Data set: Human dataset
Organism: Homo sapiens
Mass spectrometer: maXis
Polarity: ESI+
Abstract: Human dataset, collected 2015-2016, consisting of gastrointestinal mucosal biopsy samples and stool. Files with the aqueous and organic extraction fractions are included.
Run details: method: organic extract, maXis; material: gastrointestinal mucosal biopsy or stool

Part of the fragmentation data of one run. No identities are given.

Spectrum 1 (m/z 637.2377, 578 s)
147.1017 11%
159.0659 2%
159.1001 2%
161.1178 2%
162.9992 4%
184.0531 2%
189.1448 2%
227.0226 3%
239.0203 4%
245.0449 1%
260.9628 3%
284.1429 2%
295.0799 3%
336.9882 43%
337.9924 4%
339.0631 1%
354.9939 3%
393.0455 37%
393.1109 2%
394.0493 8%
413.0081 2%
419.6513 1%
449.0977 2%
469.0662 8%
470.0686 1%
525.1248 45%
525.2065 2%
526.1273 13%
527.1313 2%
581.1827 100%
581.3176 2%
582.1836 30%
582.2649 1%
583.1857 8%
584.1890 1%
637.2376 39%

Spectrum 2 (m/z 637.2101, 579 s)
147.0944 10%
148.0974 1%
159.0569 1%
162.9910 3%
189.1354 2%
227.0121 3%
239.0112 7%
260.9537 2%
295.0646 3%
336.9732 44%
337.9753 5%
351.1198 1%
393.0270 40%
394.0305 7%
395.0340 2%
449.0805 2%
469.0460 8%
470.0508 2%
525.1009 39%
526.1038 11%
527.1050 2%
581.1557 100%
582.1576 33%
583.1600 6%
637.2092 33%

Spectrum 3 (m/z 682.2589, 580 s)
108.0766 3%
133.0832 3%
137.8376 3%
147.0946 6%
155.0695 3%
184.0482 7%
185.0463 5%
189.1311 5%
239.0145 12%
240.0079 9%
336.9722 24%
337.9763 13%
393.0264 28%
394.0295 21%
395.0268 5%
469.0476 7%
470.0467 4%
505.2017 4%
525.0989 16%
526.1031 34%
526.1759 3%
527.1047 6%
528.1031 6%
553.8912 3%
578.8558 5%
581.1545 48%
582.1568 100%
583.1602 41%
583.2202 4%
584.1613 9%
637.2094 25%
637.2817 4%
638.2127 63%
639.2136 42%
640.2135 4%
659.1824 3%

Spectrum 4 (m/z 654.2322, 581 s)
133.0804 1%
141.0475 1%
147.0940 4%
148.0955 1%
161.1090 1%
189.1346 2%
190.1364 1%
239.0111 3%
260.9503 1%
283.0624 1%
295.0655 2%
336.9734 19%
337.9742 2%
393.0266 23%
394.0327 4%
395.0298 2%
469.0500 4%
525.1009 27%
525.1833 1%
526.1057 8%
527.1088 2%
581.1551 100%
582.1567 30%
583.1609 5%
584.1675 1%
637.2085 66%
637.3005 2%
638.2115 29%
639.2150 4%

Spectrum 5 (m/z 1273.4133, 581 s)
184.0451 2%
336.9709 2%
393.0285 1%
525.0958 4%
526.1050 1%
581.1544 39%
582.1577 12%
583.1608 2%
637.2086 100%
637.3073 2%
638.2111 30%
639.2126 7%
640.2118 2%

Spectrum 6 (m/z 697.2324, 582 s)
147.0939 2%
184.0445 4%
239.0096 1%
336.9746 2%
391.1078 2%
393.0265 4%
525.0987 7%
526.1037 3%
581.1530 25%
582.1578 8%
637.2087 17%
638.2107 5%
639.2089 2%
659.1873 100%
660.1899 24%
677.1942 3%

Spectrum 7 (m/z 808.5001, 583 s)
124.9868 2%
135.1052 2%
146.9667 24%
173.0621 2%
184.0553 100%
185.0570 7%
339.2586 1%
341.2738 1%
465.1920 2%
502.2852 2%
526.2700 1%
603.4733 7%
604.4735 4%
605.4828 2%
606.4929 1%
625.4526 16%
626.4570 9%
627.3963 2%
627.4583 3%
628.4203 1%
651.4720 1%
749.4343 16%
750.4341 6%
751.3773 2%
751.4333 2%
808.5010 18%

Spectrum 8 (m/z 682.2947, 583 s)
95.0742 15%
96.0390 16%
107.0761 15%
119.0753 13%
126.0407 12%
147.0697 12%
161.1103 13%
175.1011 16%
185.0653 12%
190.1481 19%
203.0756 14%
203.1577 13%
234.1278 14%
254.0668 13%
290.2309 16%
307.0430 13%
336.9914 25%
393.0499 20%
394.0486 34%
426.7722 13%
469.0666 27%
471.0797 25%
525.1309 21%
526.1356 77%
526.1925 12%
527.1412 16%
529.1428 13%
581.1834 60%
582.1856 100%
583.1902 21%
604.4310 17%
637.2341 28%
638.2456 67%
639.2507 19%
643.2267 30%
682.2944 35%

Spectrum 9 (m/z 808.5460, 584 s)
124.9933 2%
146.9746 49%
147.9797 1%
148.9817 1%
149.1233 1%
184.0652 100%
185.0687 5%
186.0701 1%
263.2285 1%
265.2394 1%
465.2160 2%
469.2471 2%
502.3084 2%
603.5082 9%
604.5114 5%
605.5085 2%
625.4876 23%
626.4917 12%
627.4285 4%
627.4947 4%
628.4333 1%
748.4615 1%
749.4760 19%
750.4782 10%
751.4150 2%
751.4790 3%
752.4857 1%
806.5300 1%
808.5474 27%

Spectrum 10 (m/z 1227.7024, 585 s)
121.0968 3%
126.0510 15%
138.0479 6%
144.0586 5%
184.0652 13%
186.0663 15%
187.0665 3%
204.0779 91%
205.0802 11%
256.2530 3%
264.2575 65%
265.2602 11%
282.2697 6%
283.2704 3%
325.0948 4%
366.1228 11%
367.1268 3%
490.4726 3%
502.4740 22%
503.4815 11%
520.4853 100%
521.4883 41%
522.4904 22%
538.4893 8%
539.4971 5%
682.5272 8%
683.5366 3%
700.5365 4%
786.5648 6%
844.5837 13%
845.5848 6%
1006.6223 14%
1007.6260 8%
1209.6831 3%
1210.7014 6%
1211.7120 3%

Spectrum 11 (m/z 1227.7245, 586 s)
126.0527 10%
127.0323 5%
138.0503 9%
144.0613 5%
163.0557 5%
168.0598 12%
184.0675 16%
186.0713 22%
204.0805 96%
205.0852 12%
206.0843 5%
236.2273 5%
252.2648 6%
264.2618 59%
265.2622 11%
282.2705 10%
325.1075 8%
366.1269 12%
490.4923 6%
491.4910 5%
502.4880 18%
503.4932 10%
520.4940 100%
520.5660 6%
521.4981 33%
522.5023 10%
538.5080 13%
603.5283 4%
682.5447 9%
683.5428 5%
844.5911 13%
844.7070 5%
845.5891 5%
1006.6528 13%
1007.6389 11%
1210.7180 7%

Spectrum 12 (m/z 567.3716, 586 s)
114.0476 7%
119.1254 8%
123.0405 6%
140.0293 5%
155.0990 7%
163.1474 5%
184.0725 9%
189.1576 10%
192.9574 5%
195.0449 7%
197.0377 6%
201.1521 5%
209.0702 9%
211.0596 6%
217.0764 6%
223.9894 5%
227.0842 27%
250.2426 10%
256.2544 5%
262.2456 6%
284.1196 7%
285.2755 5%
299.9875 5%
316.1500 8%
337.1892 5%
341.2955 25%
356.1437 5%
365.1959 5%
415.6588 6%
425.3855 15%
426.3829 7%
447.2807 6%
538.1962 5%
543.2019 6%
565.4521 7%
567.3718 100%

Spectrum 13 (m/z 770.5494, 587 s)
95.0843 3%
98.9793 4%
111.1125 4%
123.1111 4%
138.0517 4%
141.0544 3%
146.9794 5%
163.1476 4%
164.0064 4%
184.0685 100%
185.0723 5%
191.1916 3%
204.0805 3%
280.2685 3%
289.2614 3%
308.2841 3%
332.2817 4%
339.2796 4%
341.2968 8%
342.2989 5%
364.2534 4%
407.2380 5%
603.4990 4%
627.5158 7%
628.5197 9%
629.4391 4%
629.5305 37%
630.5370 22%
630.5933 4%
630.7148 3%
631.5494 5%
631.6041 3%
632.5490 3%
633.5468 4%
768.5632 3%
770.5554 5%

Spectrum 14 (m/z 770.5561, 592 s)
109.1003 4%
119.0836 5%
120.9583 2%
121.0958 3%
135.1124 5%
145.0984 4%
146.9770 4%
157.0995 2%
171.9707 2%
184.0698 100%
185.0723 4%
193.1192 2%
195.0016 5%
217.1550 2%
264.2675 3%
267.2664 2%
289.2495 3%
293.2087 2%
310.3036 3%
315.7569 2%
329.2892 3%
332.2903 3%
339.3234 2%
341.2976 7%
363.2850 3%
390.2994 3%
478.3121 3%
587.4877 4%
603.5200 3%
626.5024 3%
627.5267 6%
628.5235 7%
629.5373 31%
630.5427 17%
631.5454 2%
683.4668 2%

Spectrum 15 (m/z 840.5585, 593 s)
95.0812 4%
98.9815 3%
121.0985 3%
124.9976 3%
145.1023 3%
161.1281 2%
163.1485 4%
169.0998 3%
184.0701 100%
185.0748 12%
186.0709 3%
204.0965 3%
241.1891 3%
267.2638 7%
354.2893 3%
577.5068 3%
578.5087 3%
579.5201 3%
653.4606 5%
653.5411 2%
654.4736 9%
654.5413 3%
655.4924 3%
655.5538 16%
656.5573 5%
657.4913 3%
657.5581 5%
659.4651 2%
660.4545 2%
697.4803 3%
777.4726 4%
778.4573 5%
779.4555 3%
837.5978 3%
838.5502 3%
840.5595 5%

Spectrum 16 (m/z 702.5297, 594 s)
107.0808 8%
109.0997 13%
111.1116 11%
124.9984 7%
137.1359 9%
149.1292 11%
151.1060 8%
184.0701 100%
185.0737 11%
203.1774 9%
247.2481 7%
265.2520 8%
266.2852 17%
279.2637 8%
283.2738 10%
301.1464 8%
308.3306 7%
309.0710 7%
311.2502 18%
313.2667 26%
314.2773 10%
339.2834 85%
339.3416 7%
340.2862 30%
340.7418 8%
341.3095 9%
342.3086 7%
361.2514 9%
364.2495 17%
364.2547 8%
365.2596 10%
463.3119 8%
561.5145 14%
563.4310 8%
563.5309 18%
700.4327 10%

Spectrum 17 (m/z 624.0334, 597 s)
289.9431 2%
331.9537 2%
351.9613 1%
393.9697 4%
413.9766 3%
415.9723 2%
455.9843 3%
457.9819 1%
475.9925 3%
477.9892 6%
540.0062 13%
541.0063 3%
558.0175 4%
622.0292 100%
624.0344 3%

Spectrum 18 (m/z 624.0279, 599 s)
269.9322 1%
289.9415 1%
331.9498 2%
351.9568 2%
353.9498 1%
393.9673 4%
411.9769 1%
413.9733 2%
415.9677 2%
455.9798 4%
457.9748 1%
475.9870 4%
477.9845 6%
539.9990 16%
541.0036 2%
558.0092 5%
622.0226 100%
624.0259 3%

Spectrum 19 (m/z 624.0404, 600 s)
269.9431 2%
289.9486 2%
291.9437 1%
331.9559 3%
351.9626 1%
353.9617 1%
393.9746 4%
413.9819 3%
415.9775 2%
455.9908 3%
476.0008 3%
477.9945 7%
540.0136 12%
541.0138 3%
558.0226 6%
559.0334 1%
622.0372 100%
624.0392 3%

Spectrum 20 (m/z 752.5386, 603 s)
93.0659 5%
105.0669 7%
109.0979 5%
117.0676 8%
119.0837 6%
121.0978 7%
124.9960 4%
129.0545 5%
133.0970 8%
137.1296 5%
143.0828 6%
145.0973 4%
146.9762 5%
184.0685 100%
185.0710 9%
186.0699 7%
201.1573 5%
203.1758 16%
288.2329 4%
294.3069 9%
307.2939 7%
308.2961 4%
330.2641 5%
361.2641 49%
362.2664 10%
363.2763 6%
364.2527 5%
390.2685 4%
392.2797 18%
393.2809 7%
466.3170 5%
502.3103 5%
578.5107 6%
611.5228 9%
613.5383 7%
614.5339 6%

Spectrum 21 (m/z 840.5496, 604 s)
97.0995 2%
146.9774 3%
184.0684 100%
185.0721 7%
186.0937 2%
207.9918 3%
253.2093 3%
281.9988 2%
315.2008 2%
341.2961 2%
452.9579 3%
505.2573 3%
505.3498 4%
579.5231 8%
580.5368 2%
584.0630 2%
603.5216 3%
653.4581 3%
653.5272 5%
654.4592 3%
654.5352 5%
655.5520 15%
656.5549 5%
657.4890 12%
657.5701 3%
658.4948 5%
659.4861 3%
664.3395 3%
777.4496 2%
778.4557 3%
781.4797 13%
782.4893 3%
836.5275 2%
836.6558 3%
838.5364 7%
840.5557 9%

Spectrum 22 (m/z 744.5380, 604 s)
91.0633 3%
95.0839 3%
109.0988 4%
110.1064 3%
113.0227 3%
121.1001 3%
124.9960 4%
140.9885 3%
161.0921 3%
165.1364 3%
184.0687 100%
185.0727 10%
213.1093 3%
251.1985 4%
259.1555 3%
263.2241 3%
265.2439 5%
294.3086 3%
306.2707 5%
308.3025 3%
309.2836 3%
318.1435 3%
339.2928 3%
340.2870 3%
361.2624 3%
364.3538 3%
390.2654 3%
573.4726 3%
577.3096 3%
600.4842 3%
603.5198 30%
604.5223 14%
605.5344 11%
606.5348 10%
607.2759 3%
725.3992 3%

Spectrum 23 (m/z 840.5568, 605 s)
124.9972 3%
147.1161 3%
168.0567 3%
184.0692 100%
184.1117 5%
185.0731 9%
186.0713 3%
203.1769 2%
231.1270 2%
305.9724 3%
341.2954 4%
382.3012 2%
389.2964 3%
402.2935 3%
532.3542 2%
577.5004 2%
579.5190 4%
581.5367 3%
653.5396 4%
654.5399 3%
655.4771 3%
655.5512 15%
656.4801 3%
656.5554 7%
657.4933 14%
657.5667 6%
658.4959 5%
661.4628 3%
778.4478 2%
778.5223 3%
779.4396 3%
781.4874 8%
782.4836 5%
788.5878 3%
838.5326 4%
840.5538 14%

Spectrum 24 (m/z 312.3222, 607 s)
78.1118 7%
91.0529 10%
103.0695 6%
107.0835 8%
116.1063 7%
121.0920 7%
124.0895 8%
129.0742 5%
130.1219 6%
130.9987 6%
133.9707 7%
148.0848 7%
149.0807 6%
171.0318 6%
171.9455 6%
182.1430 5%
185.0032 5%
187.0202 6%
187.8777 6%
193.1561 6%
212.0509 7%
219.2137 6%
229.0423 4%
232.9849 6%
234.9795 6%
237.1387 7%
237.1632 6%
241.9502 5%
244.1318 5%
246.9444 6%
247.0819 5%
253.0731 7%
285.2827 4%
293.2237 7%
310.3109 4%
312.3209 100%

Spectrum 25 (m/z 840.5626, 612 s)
146.9797 6%
163.1470 2%
184.0707 100%
185.0733 8%
186.0773 2%
335.2151 3%
342.3032 3%
402.2943 2%
497.2227 3%
506.3520 3%
579.5163 2%
637.4704 2%
653.5506 2%
654.4681 3%
654.5504 2%
655.4832 7%
655.5552 6%
656.4754 5%
656.5608 7%
657.4984 41%
658.4986 28%
659.4973 7%
660.4890 2%
661.4651 3%
752.4709 2%
779.4741 4%
779.5591 3%
781.4901 44%
782.4901 17%
783.5042 4%
784.5011 3%
836.6016 2%
837.5461 3%
837.6075 2%
838.5447 7%
840.5632 26%

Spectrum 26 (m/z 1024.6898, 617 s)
184.0752 11%
216.8588 5%
240.0857 5%
256.2664 10%
264.2192 5%
264.2713 82%
264.3098 6%
265.2735 23%
282.2794 11%
284.2863 5%
285.3497 5%
377.9838 5%
403.1736 4%
418.1700 5%
490.5066 13%
491.5077 5%
492.5015 5%
501.9647 5%
502.5045 25%
503.5003 16%
504.5109 6%
520.5145 100%
521.5182 33%
522.5171 5%
538.5197 6%
556.5291 5%
682.0470 5%
682.5692 13%
683.5673 10%
723.8456 5%
844.6292 9%
845.6202 5%
848.4404 5%
1006.6754 13%
1007.6763 6%
1008.6765 5%

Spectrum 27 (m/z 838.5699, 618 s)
146.9827 12%
184.0762 100%
185.0827 7%
208.0016 4%
400.2999 3%
567.4079 3%
635.4771 4%
651.5397 3%
652.5539 3%
653.4869 6%
653.5587 7%
654.4890 5%
655.5032 17%
655.5746 15%
656.5092 5%
656.5759 5%
657.5062 6%
689.3900 5%
691.4004 9%
692.4120 3%
748.4578 7%
749.4657 4%
750.4775 6%
751.4838 5%
761.4762 3%
776.6003 3%
777.4827 5%
777.6096 3%
779.4938 14%
780.5026 5%
781.5118 5%
835.6149 5%
835.6713 3%
836.5519 3%
836.6213 3%
838.5704 13%

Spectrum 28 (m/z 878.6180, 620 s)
104.1187 6%
115.0375 7%
124.9971 6%
167.1822 6%
184.0725 100%
185.0773 8%
186.0882 6%
222.0839 6%
252.2704 22%
260.7637 8%
264.2680 76%
265.2719 18%
266.2764 9%
268.0022 8%
272.2596 8%
277.9640 10%
282.2788 26%
367.0722 6%
425.4233 9%
427.1799 7%
455.1493 6%
502.3200 8%
506.4888 23%
507.4859 11%
518.4899 51%
519.4896 26%
520.5087 13%
521.8949 6%
533.2205 6%
536.5024 56%
537.4995 22%
537.6077 6%
603.5329 13%
698.5546 6%
699.5549 13%
860.6086 7%

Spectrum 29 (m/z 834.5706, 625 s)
95.0490 4%
121.0986 5%
135.0749 4%
146.9777 38%
184.0678 100%
185.0746 5%
241.1551 5%
257.1788 4%
275.1859 4%
340.2864 4%
341.2943 6%
385.2568 4%
440.3265 4%
467.2311 5%
526.2439 4%
577.5041 5%
629.5459 7%
630.5306 5%
645.5610 4%
649.4947 7%
650.5055 6%
651.5101 26%
652.5135 12%
653.5292 6%
655.4704 23%
748.4291 4%
773.4859 5%
774.4866 7%
775.4973 14%
776.5015 6%
776.5648 8%
777.5078 7%
777.5665 4%
779.4586 19%
832.5635 9%
834.5721 19%

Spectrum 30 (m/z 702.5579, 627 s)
98.9815 3%
121.1047 5%
125.0079 3%
149.1393 4%
165.1646 4%
167.0655 3%
181.0913 3%
181.1609 3%
184.0771 100%
184.1194 5%
185.0830 10%
193.1988 3%
198.0559 3%
247.2469 5%
265.2600 4%
279.2706 5%
280.2722 3%
292.3031 4%
303.2560 4%
310.3184 4%
311.2680 5%
312.2648 3%
313.2811 17%
339.2978 31%
340.2999 11%
341.3056 4%
364.2687 4%
365.2715 3%
392.3026 3%
393.1848 4%
439.3046 3%
443.3343 3%
543.3740 3%
561.5330 3%
563.5509 14%
684.5601 4%

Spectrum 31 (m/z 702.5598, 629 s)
95.0902 7%
98.9875 3%
104.1072 3%
109.1018 9%
121.1042 6%
123.1172 4%
125.0008 5%
138.0542 3%
172.1447 4%
183.1006 3%
184.0776 100%
185.0826 13%
221.2335 3%
233.1664 3%
235.2594 3%
237.2239 3%
251.8379 3%
257.2539 4%
265.2538 3%
308.2989 4%
313.2812 15%
339.2976 25%
340.3040 8%
341.3022 3%
352.9053 3%
364.2666 7%
368.2025 3%
390.2812 5%
403.3587 3%
430.9999 4%
434.3281 3%
493.3247 4%
521.4725 3%
563.5533 6%
564.5456 3%
565.5504 6%

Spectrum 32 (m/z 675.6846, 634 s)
95.0854 2%
97.1017 3%
109.1018 3%
111.0812 2%
111.1177 3%
114.0925 3%
121.1027 3%
123.1175 2%
125.1337 2%
128.1085 3%
135.1187 4%
137.1335 2%
139.1130 2%
142.1239 3%
149.1339 6%
153.1289 3%
156.1404 3%
163.1496 3%
167.1450 2%
170.1558 3%
177.1662 2%
184.1722 3%
191.1814 2%
198.1873 3%
212.2034 2%
226.2202 2%
240.2353 2%
254.2512 3%
268.2656 3%
303.3080 13%
304.3115 4%
321.3194 23%
322.3220 7%
338.3469 100%
339.3497 24%
340.3519 2%

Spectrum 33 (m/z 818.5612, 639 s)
104.1047 1%
105.0668 1%
124.9976 4%
127.1435 1%
146.9772 3%
165.1554 1%
166.0577 1%
173.0770 1%
184.0672 100%
185.0694 16%
186.0733 3%
203.1743 1%
265.2434 2%
294.3034 1%
339.2813 1%
352.2752 1%
376.2873 1%
603.5101 2%
629.5275 3%
630.5339 3%
631.5405 1%
633.4896 1%
633.5590 14%
634.4922 1%
634.5649 4%
635.5616 2%
637.4595 3%
757.4875 1%
759.5074 1%
761.4448 3%
761.5120 1%
762.4590 1%
783.5519 1%
816.5493 4%
818.5623 2%

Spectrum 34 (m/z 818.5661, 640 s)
95.0803 1%
98.9797 1%
109.0958 1%
123.1131 1%
124.9957 4%
135.1095 2%
146.9772 3%
165.1563 1%
166.0573 2%
184.0683 100%
185.0719 12%
186.0724 4%
203.1688 1%
204.0778 1%
247.2364 1%
295.2926 1%
307.2932 2%
339.2754 1%
352.2730 2%
353.2864 1%
369.3259 2%
502.3154 2%
573.4957 2%
629.5323 3%
630.5366 5%
631.5387 4%
633.5043 1%
633.5632 16%
634.5655 8%
635.5728 2%
637.4595 3%
758.4941 1%
759.5036 2%
761.4479 3%
816.5514 3%
818.5763 3%

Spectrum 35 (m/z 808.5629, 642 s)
124.9964 2%
146.9777 24%
166.0551 1%
184.0689 100%
185.0719 3%
263.2321 2%
465.2244 1%
504.3369 1%
603.5195 7%
604.5189 3%
605.5329 1%
623.4777 1%
625.5010 13%
626.5039 6%
627.5106 2%
749.4920 11%
750.4938 5%
751.5020 2%
808.5634 19%

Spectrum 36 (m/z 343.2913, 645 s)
48.0062 2%
58.0863 2%
93.0686 2%
94.0674 2%
98.9842 6%
104.1121 3%
107.0843 5%
121.1061 2%
125.0014 22%
125.9844 2%
126.0025 2%
143.1738 3%
144.1363 2%
146.1095 3%
166.0632 6%
181.1754 2%
184.0762 100%
185.0771 17%
186.0804 2%
194.1915 2%
197.2354 2%
198.2227 3%
208.1698 3%
226.0469 2%
236.2398 2%
240.2366 3%
249.0546 2%
256.2693 5%
256.3029 3%
257.2200 2%
264.2202 2%
264.2722 78%
265.2749 14%
304.1696 2%
341.2372 2%
341.3768 2%

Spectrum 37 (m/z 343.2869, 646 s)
85.9993 2%
92.9628 2%
93.0568 3%
94.0643 2%
95.0733 4%
96.0824 2%
98.9854 4%
104.1069 3%
107.0839 2%
109.1020 2%
121.0980 2%
122.0954 2%
123.1143 2%
125.0013 18%
126.0096 3%
135.1139 3%
149.1311 2%
166.0624 5%
184.0738 100%
185.0745 4%
186.0758 3%
187.8774 2%
195.1087 2%
218.1292 2%
225.1037 2%
234.8884 2%
236.2348 2%
253.0988 2%
256.2614 6%
258.2669 2%
264.2342 2%
264.2684 63%
265.2720 11%
285.2197 2%
341.1706 1%
341.3578 3%

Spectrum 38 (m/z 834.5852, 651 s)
95.0873 4%
109.0587 3%
121.1009 4%
124.9973 4%
146.9802 68%
147.1305 4%
184.0704 100%
185.0773 6%
289.2541 4%
293.2849 4%
298.9692 3%
374.0043 4%
491.2421 3%
502.3173 4%
622.9011 5%
629.5397 16%
630.5439 6%
631.5502 4%
649.5055 11%
650.5046 6%
650.5711 7%
651.5198 53%
652.5248 26%
652.5869 6%
653.5300 8%
653.5866 8%
655.4736 5%
773.4917 7%
774.5893 3%
775.5104 32%
776.5173 21%
776.5817 10%
777.4490 3%
777.5211 8%
832.5632 9%
834.5827 50%

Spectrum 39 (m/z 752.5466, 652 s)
107.0833 4%
123.1127 2%
125.0002 2%
133.0989 2%
146.9792 8%
147.1137 3%
161.1294 3%
164.0066 3%
175.1462 4%
184.0706 100%
185.0732 12%
186.0732 3%
203.1756 4%
239.2324 2%
243.2043 3%
269.2189 2%
294.3094 4%
295.3101 3%
307.2944 9%
332.2860 3%
339.2870 4%
341.2944 2%
361.2687 17%
362.2716 6%
363.2824 17%
364.2859 6%
365.3010 3%
367.2788 5%
390.3064 2%
392.2860 10%
393.2926 4%
542.4799 2%
613.4716 3%
613.5481 3%
666.4672 2%
750.5848 3%

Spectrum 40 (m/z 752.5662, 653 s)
93.0682 2%
121.1028 4%
125.0004 5%
129.0552 3%
133.1040 3%
146.9859 2%
149.1366 2%
175.1489 2%
184.0751 100%
185.0790 14%
186.0757 3%
189.1663 3%
201.1663 4%
203.1805 4%
285.2379 2%
287.2429 2%
294.3181 3%
295.3262 2%
307.3022 8%
308.3014 2%
332.2949 2%
337.2857 2%
361.2788 20%
362.2808 6%
363.2930 22%
364.2973 4%
392.2985 8%
466.3402 3%
551.5018 3%
613.4978 3%
613.5625 4%
614.5597 4%
696.4718 2%
748.6020 5%
749.5831 4%
749.6276 2%
